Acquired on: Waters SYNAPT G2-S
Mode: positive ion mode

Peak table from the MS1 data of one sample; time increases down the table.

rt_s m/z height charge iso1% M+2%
276 132.102 1.4e2 - - -
278 195.122 1.8e2 - - -
278 767.117 1.5e2 - - -
279 222.114 1.9e2 - - -
279 262.982 1.3e2 - - -
280 170.096 2.2e2 - - -
280 220.112 1.5e2 - - -
280 101.008 2.6e2 - - -
280 802.135 2.2e2 - - -
280 197.127 1.7e2 - - -
280 198.979 1.6e2 - - -
280 219.058 1.1e2 - - -
281 177.129 2.2e2 - - -
281 149.027 1.8e2 - - -
282 688.152 2.5e2 - - -
282 768.115 2.5e2 1 53 -
282 281.100 1.7e2 - - -
283 183.112 3.2e2 - - -
283 102.968 1.8e2 - - -
283 261.126 1.2e2 - - -
284 384.566 3.4e2 - - -
285 210.112 1.7e2 - - -
285 200.972 1.5e2 - - -
285 156.967 1.1e2 - - -
285 508.007 2.7e2 - - -
285 195.122 1.6e2 - - -
285 130.934 1.6e2 - - -
286 768.126 2.3e2 - - -
286 125.027 2.1e2 - - -
286 257.965 1.2e2 - - -
287 74.097 8.8e1 - - -
287 142.035 1.5e2 - - -
288 554.098 1.8e2 - - -
288 348.074 1.2e2 - - -
288 128.954 2.3e2 - - -
292 157.043 2.1e2 - - -
292 206.137 1.3e2 - - -
292 769.130 1.2e2 - - -
292 508.000 1.9e2 - - -
292 157.975 1.9e2 - - -
292 338.966 1.8e2 - - -
292 159.117 1.5e2 - - -
292 116.987 9.8e1 - - -
293 197.130 3.5e2 - - -
293 384.567 2.0e2 - - -
293 170.097 1.0e2 - - -
293 240.987 3.5e2 - - -
293 187.142 2.1e2 - - -
293 142.038 1.1e2 - - -
294 125.109 1.9e2 - - -
295 130.933 1.9e2 - - -
295 481.590 1.6e2 - - -
295 132.102 1.2e2 - - -
295 187.126 1.1e2 - - -
296 125.025 1.7e2 - - -
296 365.106 6.3e1 - - -
297 217.105 3.3e2 - - -
297 84.995 1.5e2 - - -
297 183.110 8.5e1 - - -
297 136.932 2.0e2 - - -
297 195.120 1.9e2 - - -
298 128.954 2.2e2 - - -
298 101.008 1.8e2 - - -
298 116.986 1.3e2 - - -
300 172.944 2.2e2 - - -
300 940.199 8.2e1 - - -
300 281.099 1.9e2 - - -
300 594.038 1.9e2 - - -
300 142.036 1.7e2 - - -
300 429.040 8.5e1 - - -
300 347.164 1.4e2 - - -
301 206.139 1.6e2 - - -
301 202.182 8.0e1 - - -
303 158.014 1.4e2 - - -
304 384.568 3.3e2 - - -
304 125.028 3.3e2 - - -
305 161.096 1.4e2 - - -
305 262.983 9.4e1 - - -
305 183.110 8.0e1 - - -
306 99.979 1.9e2 - - -
306 195.122 1.2e2 - - -
307 363.075 8.8e1 - - -
309 171.149 3.5e2 - - -
309 159.059 2.3e2 - - -
310 240.992 1.3e2 - - -
310 774.179 1.3e2 - - -
310 228.121 1.3e2 - - -
310 769.158 1.2e2 - - -
310 157.134 9.1e1 - - -
311 101.009 2.3e2 - - -
311 139.123 2.2e2 - - -
311 387.601 2.0e2 - - -
311 403.542 1.3e2 - - -
312 775.197 1.4e2 - - -
312 385.069 1.4e2 - - -
312 217.107 1.2e2 - - -
312 768.128 3.4e2 - - -
312 197.130 2.3e2 - - -
312 125.108 1.6e2 - - -
312 187.144 1.5e2 - - -
